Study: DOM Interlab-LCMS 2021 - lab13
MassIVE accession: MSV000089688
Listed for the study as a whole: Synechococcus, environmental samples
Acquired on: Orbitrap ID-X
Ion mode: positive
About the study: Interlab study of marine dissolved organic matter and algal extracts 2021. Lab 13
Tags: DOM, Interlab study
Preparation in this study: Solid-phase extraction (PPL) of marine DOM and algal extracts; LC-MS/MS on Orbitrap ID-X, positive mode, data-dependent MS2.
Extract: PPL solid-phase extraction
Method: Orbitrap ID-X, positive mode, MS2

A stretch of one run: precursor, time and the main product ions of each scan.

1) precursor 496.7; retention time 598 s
m/z	Rel. Int.
85.1	55
89.1	61
93.2	100
107.2	42
119.2	53
133.2	46
133.2	52
141.2	66
147.3	48
149.2	45
289.5	99
321.6	48
387.5	38
429.6	43
447.6	59
447.6	62
461.7	43
465.7	24
479.7	26
479.7	46
480.7	19

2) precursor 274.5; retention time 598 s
m/z	Rel. Int.
57.1	10
81.2	5
107.2	7
109.2	5
125.2	7
151.3	7
161.3	10
165.3	6
179.3	9
193.3	7
197.3	52
207.3	11
215.3	5
225.4	100
274.5	17
274.5	51

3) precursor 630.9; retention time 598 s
m/z	Rel. Int.
107.2	4
153.2	4
173.5	4
177.3	4
195.3	4
485.7	4
489.7	4
499.7	4
503.7	8
521.7	5
531.7	6
535.8	4
549.7	7
563.8	7
577.8	5
581.8	11
595.8	8
613.0	17
614.0	6
630.9	8
631.0	4
631.1	100

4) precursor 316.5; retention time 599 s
m/z	Rel. Int.
72.2	17
123.2	12
132.2	14
165.3	27
189.3	15
205.3	26
221.3	16
221.4	16
225.3	16
235.3	13
249.4	16
249.4	46
256.4	14
267.4	35
267.4	100
284.5	13
299.4	14

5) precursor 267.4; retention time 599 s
m/z	Rel. Int.
67.1	20
69.1	8
95.1	18
103.1	15
107.2	22
119.2	24
123.2	100
147.2	24
161.3	36
165.3	19
165.3	53
189.3	32
193.3	22
207.3	20
207.3	51
235.4	56
249.4	37
253.4	51
267.4	57

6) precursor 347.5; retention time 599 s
m/z	Rel. Int.
69.1	4
113.2	100
227.3	6
238.4	13
241.4	6
248.4	8
265.4	7
266.4	36
269.4	6
274.4	9
280.4	6
287.4	6
287.4	10
315.5	8
316.5	9
347.5	6
347.5	14
347.7	3

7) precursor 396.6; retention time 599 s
m/z	Rel. Int.
86.1	22
227.3	51
245.4	52
259.4	62
273.4	50
287.4	85
301.4	64
305.4	61
319.5	81
329.5	48
333.5	47
347.5	100
347.5	42
361.6	74
365.5	60
379.6	86
379.6	86

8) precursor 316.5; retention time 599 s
m/z	Rel. Int.
72.2	11
123.2	11
132.2	10
153.2	11
165.3	17
189.3	13
205.3	15
221.3	12
221.4	14
225.3	11
231.4	12
235.3	9
249.4	44
256.4	10
267.4	21
267.4	100
299.5	9

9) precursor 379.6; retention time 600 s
m/z	Rel. Int.
169.3	56
212.3	100
227.3	49
229.4	49
241.4	53
255.4	48
259.4	55
287.4	80
301.4	57
319.5	72
345.5	59
347.5	85
361.6	54
363.5	92
379.5	81
379.6	69

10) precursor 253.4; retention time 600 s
m/z	Rel. Int.
55.1	10
57.1	22
93.2	21
95.2	21
105.2	25
107.2	25
119.2	25
123.2	100
133.2	27
161.3	29
173.5	37
189.3	27
193.3	21
221.3	23
235.4	28
253.4	60
253.4	33
253.5	70

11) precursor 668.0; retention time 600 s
m/z	Rel. Int.
95.1	4
97.2	4
109.2	4
109.2	3
141.2	3
147.2	4
173.5	16
173.5	5
183.3	3
217.3	3
229.3	3
288.6	100
289.6	21
523.8	3
527.7	3
573.8	4
601.8	3
601.8	7
601.9	6
619.9	7
633.9	7
668.0	3

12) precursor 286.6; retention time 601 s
m/z	Rel. Int.
57.1	9
71.2	5
86.1	26
99.1	6
100.2	8
111.2	4
113.2	15
167.3	3
170.3	7
198.3	6
237.4	7
255.4	9
268.5	100
269.5	6
286.5	4
286.6	46

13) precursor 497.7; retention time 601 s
m/z	Rel. Int.
81.2	8
85.1	10
89.1	17
93.2	15
95.2	7
105.2	7
119.2	11
121.2	6
133.2	10
133.2	10
141.2	7
147.3	9
289.5	18
290.5	9
321.6	8
449.6	13
449.7	4
463.7	6
481.7	7
481.7	3
497.7	100

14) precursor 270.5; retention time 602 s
m/z	Rel. Int.
57.1	9
58.1	3
70.1	3
71.2	5
85.2	2
88.2	18
95.2	1
102.2	2
133.2	1
179.3	1
189.3	1
207.3	2
211.3	1
230.5	11
235.4	1
270.5	100

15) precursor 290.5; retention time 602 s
m/z	Rel. Int.
88.2	4
106.2	2
121.2	3
139.2	6
145.2	3
163.3	9
167.3	6
181.3	3
191.3	8
195.3	3
209.3	16
227.4	30
241.4	18
272.6	5
290.5	3
290.6	100

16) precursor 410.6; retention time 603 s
m/z	Rel. Int.
181.3	100
259.4	25
273.4	29
287.4	24
301.4	30
303.4	25
319.5	26
335.5	31
345.5	28
361.5	27
363.5	42
363.5	36
377.6	26
379.6	27
395.6	35
395.6	33

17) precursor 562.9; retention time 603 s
m/z	Rel. Int.
107.2	4
136.2	7
173.5	4
179.2	4
188.2	11
220.3	14
230.5	5
245.4	4
248.3	6
277.4	19
280.4	69
281.4	9
402.7	8
499.7	4
513.7	9
527.7	5
531.7	6
545.8	11
545.8	5
562.8	5
562.8	4
562.9	100

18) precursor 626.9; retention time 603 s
m/z	Rel. Int.
173.5	37
214.5	32
230.5	56
244.5	100
245.5	17
288.6	46
467.6	17
481.7	14
485.7	15
499.7	21
513.7	15
527.7	16
527.8	14
531.7	21
541.7	15
545.7	15
559.8	34
577.8	17
577.8	35
591.8	29
609.9	21
626.9	15

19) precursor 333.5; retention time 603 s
m/z	Rel. Int.
88.2	7
115.2	4
157.3	8
213.3	10
241.4	10
255.4	11
259.4	7
259.4	8
271.6	38
273.4	10
273.4	17
301.4	16
301.4	14
315.5	7
333.5	12
333.5	23
333.6	100

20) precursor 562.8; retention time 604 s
m/z	Rel. Int.
136.2	7
167.2	5
173.5	17
173.5	13
188.2	9
220.3	8
244.5	5
248.3	8
277.4	21
280.4	68
281.4	7
283.4	5
402.7	9
485.7	6
513.7	13
513.8	7
527.7	7
531.7	7
545.8	12
562.8	8
562.9	100
562.9	7

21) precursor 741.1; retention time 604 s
m/z	Rel. Int.
95.1	3
123.2	4
137.2	3
137.2	3
149.2	3
156.3	6
173.5	4
173.5	25
173.6	3
214.5	10
221.3	3
226.3	2
230.5	27
244.5	72
245.5	14
288.6	100
289.6	21
507.6	2
662.3	3
673.9	2
741.1	3
741.2	9

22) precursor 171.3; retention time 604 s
m/z	Rel. Int.
55.1	17
57.1	46
69.1	5
72.1	36
73.1	27
78.9	2
83.2	16
89.2	28
96.0	2
101.2	10
111.2	6
118.1	3
130.3	5
141.2	4
143.2	4
146.8	3
146.9	4
156.2	7
171.2	7
171.3	14
171.3	100
171.3	44

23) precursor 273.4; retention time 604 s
m/z	Rel. Int.
69.1	11
95.2	13
97.2	17
121.2	20
125.2	14
135.3	14
139.2	50
145.2	23
163.3	54
167.3	39
181.3	17
191.3	42
195.3	11
209.3	95
227.4	100
241.4	18
273.5	10

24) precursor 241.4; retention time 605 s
m/z	Rel. Int.
55.1	13
69.1	4
83.1	18
93.2	15
95.2	21
97.2	36
121.2	33
125.2	24
132.1	4
135.3	22
139.2	100
145.2	29
149.2	18
160.1	3
163.3	66
167.3	60
181.3	27
191.3	54
209.3	84
227.4	59

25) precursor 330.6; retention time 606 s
m/z	Rel. Int.
81.2	12
95.1	37
109.2	32
161.3	11
185.3	10
203.3	14
221.4	18
235.4	12
243.4	10
245.4	29
263.4	100
264.4	11
271.4	13
281.4	10
281.5	27
295.5	31

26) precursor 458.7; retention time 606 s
m/z	Rel. Int.
271.4	24
299.4	25
317.5	28
331.5	43
349.5	25
349.5	36
359.5	35
363.5	35
367.5	24
377.5	47
381.5	28
381.6	31
391.6	54
409.6	38
409.6	100
423.6	36
441.7	35
442.7	12
458.8	14

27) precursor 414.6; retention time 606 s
m/z	Rel. Int.
227.3	19
245.4	25
259.4	25
273.4	27
277.4	24
287.4	39
291.4	20
305.4	44
315.4	22
319.5	39
333.5	39
337.5	39
347.5	36
365.5	100
379.6	31
397.6	44

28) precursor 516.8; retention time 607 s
m/z	Rel. Int.
329.5	37
357.5	33
375.5	39
389.5	45
393.5	32
403.5	35
407.6	46
417.6	51
417.6	34
435.6	72
435.6	44
439.6	41
449.6	65
449.7	59
467.6	42
467.7	100
467.7	42
468.7	42
481.7	48
481.7	48
499.7	36
516.9	51

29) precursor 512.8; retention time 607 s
m/z	Rel. Int.
343.5	32
353.5	27
357.5	26
371.5	36
385.5	49
403.6	47
413.6	31
417.6	42
431.6	47
435.6	38
445.6	50
445.7	33
463.6	37
463.7	100
463.7	33
464.7	40
477.7	53
477.7	30
478.7	25
481.7	27
495.7	61
496.7	33

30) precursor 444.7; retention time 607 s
m/z	Rel. Int.
275.4	29
285.4	23
303.4	31
317.5	37
335.5	50
345.5	30
349.5	30
353.5	28
363.5	52
367.5	45
377.5	43
377.6	24
395.6	100
409.6	40
409.6	27
427.6	40
427.7	11

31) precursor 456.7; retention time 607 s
m/z	Rel. Int.
287.4	39
301.4	29
315.4	35
329.5	36
347.5	61
361.5	34
365.5	34
375.5	44
379.6	54
389.5	49
389.6	40
407.6	100
407.6	41
421.6	42
421.6	37
439.6	56
439.7	28
456.7	15

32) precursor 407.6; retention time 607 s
m/z	Rel. Int.
93.2	5
95.2	21
107.2	7
121.2	7
149.2	11
179.2	9
291.5	6
315.5	6
323.6	33
324.6	6
357.5	5
375.6	7
391.6	7
407.6	7
407.6	11
407.6	100

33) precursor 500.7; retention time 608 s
m/z	Rel. Int.
173.5	15
313.5	16
331.5	18
341.5	18
359.5	15
373.5	19
387.5	14
391.6	15
401.6	21
405.6	16
419.6	24
423.6	15
433.6	33
433.7	13
451.6	28
451.6	53
452.6	22
465.7	23
466.7	11
482.8	13
483.7	15
500.8	100

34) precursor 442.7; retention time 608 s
m/z	Rel. Int.
273.4	24
301.4	25
315.5	39
333.5	35
333.5	35
343.5	34
347.5	39
361.5	38
365.5	35
365.6	25
375.6	55
393.5	56
393.6	100
407.6	46
425.6	36
425.6	43

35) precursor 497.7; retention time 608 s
m/z	Rel. Int.
81.2	14
93.2	18
95.2	10
107.2	15
119.2	11
133.2	11
147.3	11
289.5	17
321.6	12
371.5	12
389.5	12
417.6	11
421.6	11
431.6	12
431.6	10
449.6	30
449.7	11
463.7	11
463.7	11
481.7	14
481.7	7
497.7	100

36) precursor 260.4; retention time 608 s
m/z	Rel. Int.
81.2	6
105.2	4
107.2	4
123.2	5
133.2	7
147.3	28
151.3	12
165.3	43
175.3	21
193.3	100
197.3	11
207.3	4
211.3	11
225.4	66
229.4	5
243.4	10

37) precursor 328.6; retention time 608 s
m/z	Rel. Int.
69.1	4
81.2	5
95.2	7
99.2	5
123.2	5
135.3	3
140.2	31
141.2	5
149.2	3
158.3	100
159.3	5
176.3	52
247.4	6
279.4	5
310.5	11
328.6	46

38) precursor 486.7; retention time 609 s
m/z	Rel. Int.
299.4	28
317.5	30
331.5	33
345.5	50
359.5	48
377.5	47
387.5	29
391.6	40
405.6	57
405.6	29
409.6	38
419.6	50
419.6	42
433.7	14
437.6	100
437.7	35
438.6	32
451.6	33
451.7	25
469.7	38
469.7	15

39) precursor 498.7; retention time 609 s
m/z	Rel. Int.
329.5	29
343.5	33
357.5	30
371.5	42
371.6	28
389.5	49
403.6	39
403.6	28
407.6	30
417.6	46
417.6	30
421.6	33
431.6	48
431.6	51
449.6	100
449.7	50
450.6	42
463.7	38
463.7	54
481.7	49
481.7	38
498.7	62

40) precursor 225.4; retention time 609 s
m/z	Rel. Int.
55.1	5
81.2	22
95.2	15
100.2	15
105.2	16
109.2	16
117.1	5
118.1	14
119.2	16
123.2	16
133.2	20
140.1	4
141.1	11
147.3	33
151.3	75
162.1	5
165.3	75
175.3	33
193.3	100
207.3	14
225.4	40
225.4	51

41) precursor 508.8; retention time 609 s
m/z	Rel. Int.
173.5	35
367.5	32
385.5	35
399.6	46
413.6	37
417.6	40
427.6	39
431.6	31
431.6	44
441.6	56
441.7	36
445.7	30
459.6	56
459.7	100
459.7	30
460.7	33
473.7	65
473.7	39
477.6	34
477.7	43
491.7	35
491.7	90

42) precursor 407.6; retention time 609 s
m/z	Rel. Int.
95.2	28
241.4	17
297.4	21
315.4	18
315.5	28
323.6	34
329.5	24
343.5	17
347.5	18
357.5	18
359.5	20
375.6	26
391.6	27
407.6	32
407.6	41
407.6	100
407.7	15

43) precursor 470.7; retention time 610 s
m/z	Rel. Int.
301.4	29
329.5	25
343.5	39
347.5	24
361.5	49
371.5	29
375.6	39
379.6	33
389.5	42
393.6	36
403.6	49
407.6	25
421.6	41
421.6	100
422.6	26
435.6	55
435.7	27
453.7	50
453.7	16
454.7	15
470.7	15

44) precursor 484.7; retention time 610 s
m/z	Rel. Int.
315.4	39
343.5	35
357.5	55
361.5	35
375.5	58
375.6	46
385.5	42
389.6	48
403.5	48
403.6	48
407.6	49
407.6	41
417.6	82
435.6	93
435.6	100
436.6	47
449.7	66
449.7	28
450.7	26
467.7	48
467.7	56
468.7	24

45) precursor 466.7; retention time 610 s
m/z	Rel. Int.
329.5	29
339.5	37
357.5	43
371.6	51
375.5	31
375.6	29
385.5	30
389.6	49
399.6	52
403.6	31
417.6	46
417.6	100
431.6	55
431.7	28
435.6	34
435.6	32
449.6	35
449.7	77
449.7	18
450.7	16
466.7	21
466.7	29

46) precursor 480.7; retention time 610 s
m/z	Rel. Int.
343.5	42
371.5	60
371.6	46
385.5	39
385.6	48
389.5	59
399.5	41
399.6	46
403.6	56
413.6	69
417.6	39
417.6	40
431.6	89
431.6	100
445.6	41
445.7	68
446.7	25
449.6	55
449.7	41
463.7	68
463.7	90
464.7	28

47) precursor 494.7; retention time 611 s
m/z	Rel. Int.
173.5	26
339.5	27
353.5	30
367.5	37
385.5	50
399.6	38
399.6	27
403.6	42
413.6	48
417.6	49
427.6	39
427.6	43
431.6	27
431.6	32
445.6	100
445.7	54
459.7	51
459.7	56
463.7	57
477.7	67
477.7	56
494.7	39

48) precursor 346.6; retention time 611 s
m/z	Rel. Int.
149.2	32
195.3	14
202.3	40
212.4	100
219.4	22
227.3	20
229.3	14
247.4	88
262.4	85
265.4	33
279.4	100
280.4	18
287.4	14
297.5	15
346.5	28
346.6	14
346.7	18

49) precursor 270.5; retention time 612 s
m/z	Rel. Int.
57.1	8
70.1	3
71.2	4
81.2	3
85.2	2
88.2	19
95.2	2
109.2	2
133.2	2
147.3	5
165.3	2
229.4	12
230.4	2
235.4	4
239.4	10
270.5	100

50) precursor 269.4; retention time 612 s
m/z	Rel. Int.
67.1	25
81.2	36
93.2	28
95.2	46
107.2	36
109.2	24
121.2	40
147.3	57
149.2	32
175.3	29
177.3	31
209.3	24
219.4	35
228.5	100
229.4	100
251.4	24

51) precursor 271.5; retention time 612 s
m/z	Rel. Int.
81.2	12
88.2	14
95.2	16
109.2	21
119.2	12
121.2	12
133.2	12
147.3	13
173.5	16
211.4	18
230.4	25
230.5	17
235.4	34
239.4	92
271.4	11
271.6	100

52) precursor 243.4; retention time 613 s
m/z	Rel. Int.
55.1	2
67.1	7
69.1	5
81.2	23
91.1	11
97.2	6
105.2	15
119.2	14
121.2	9
123.2	14
133.2	7
147.3	71
157.3	17
165.3	33
175.3	23
193.3	16
229.4	100

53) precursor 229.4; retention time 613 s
m/z	Rel. Int.
55.1	6
67.1	12
81.2	40
91.1	17
97.2	9
105.2	21
119.2	22
121.2	16
123.2	24
133.2	9
147.3	100
157.3	24
165.3	47
175.3	29
193.3	11
211.3	25
229.4	79

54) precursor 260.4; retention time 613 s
m/z	Rel. Int.
81.2	7
91.1	3
105.2	4
119.2	5
121.2	5
123.2	6
133.2	3
147.3	35
157.3	7
165.3	17
175.3	10
193.3	10
211.3	3
229.4	100
243.4	7
260.5	4

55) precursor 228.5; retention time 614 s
m/z	Rel. Int.
55.1	5
67.1	12
81.2	37
91.1	17
97.2	9
105.2	19
119.2	22
121.2	15
123.2	21
133.2	10
147.3	100
157.3	25
165.3	47
175.3	28
193.3	12
211.3	26
228.5	59

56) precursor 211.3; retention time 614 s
m/z	Rel. Int.
55.1	16
67.1	30
79.1	21
81.2	77
85.1	3
91.1	40
95.2	21
97.2	18
105.2	44
107.2	19
115.1	5
119.2	45
121.2	24
123.2	31
129.1	10
133.2	18
146.8	3
146.9	2
147.3	100
157.3	36
165.3	30
175.3	27

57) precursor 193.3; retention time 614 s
m/z	Rel. Int.
55.1	5
67.1	19
79.1	15
81.1	3
81.2	27
91.1	35
95.1	16
105.2	32
108.1	6
109.2	17
119.2	39
129.2	18
133.2	39
147.3	81
147.9	3
149.2	14
157.3	52
165.3	20
175.3	69
193.2	3
193.3	100

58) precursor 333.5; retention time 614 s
m/z	Rel. Int.
171.3	31
199.3	38
213.3	29
213.3	47
227.4	31
241.3	39
241.4	29
251.3	17
255.4	45
259.4	35
273.4	68
283.4	32
284.4	35
301.4	67
315.5	30
333.5	100
333.5	42

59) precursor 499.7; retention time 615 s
m/z	Rel. Int.
81.2	9
93.2	5
95.2	21
107.2	7
109.2	5
121.2	9
127.2	4
149.2	10
175.3	5
291.5	12
293.5	13
323.6	14
324.6	5
339.6	10
433.6	5
451.6	9
465.7	4
483.7	3
483.7	4
499.7	100

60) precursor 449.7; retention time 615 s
m/z	Rel. Int.
313.5	52
327.5	42
341.5	58
355.5	43
355.5	54
359.5	57
373.5	58
383.5	46
383.6	56
401.6	92
401.6	100
415.6	48
415.6	66
419.6	87
419.6	44
432.8	23
433.6	84
433.7	79

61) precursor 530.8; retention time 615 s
m/z	Rel. Int.
167.2	24
181.3	25
221.3	30
359.5	28
373.5	27
391.5	31
405.6	21
405.6	26
419.5	21
423.6	41
433.6	32
437.6	26
451.6	60
451.6	31
455.6	26
465.6	29
465.7	21
482.7	21
483.7	100
483.7	26
497.7	23
515.7	28

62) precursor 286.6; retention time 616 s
m/z	Rel. Int.
57.1	3
72.2	3
86.1	8
95.2	3
100.2	14
155.3	4
205.3	2
268.5	100
269.5	5
286.5	13
286.6	34

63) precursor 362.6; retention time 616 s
m/z	Rel. Int.
67.1	33
81.2	33
109.2	68
125.2	32
127.2	17
155.3	100
173.3	83
187.3	99
203.3	34
243.4	28
271.4	33
277.5	57
285.4	33
303.5	34
309.5	28
331.5	36
345.5	28
362.7	15
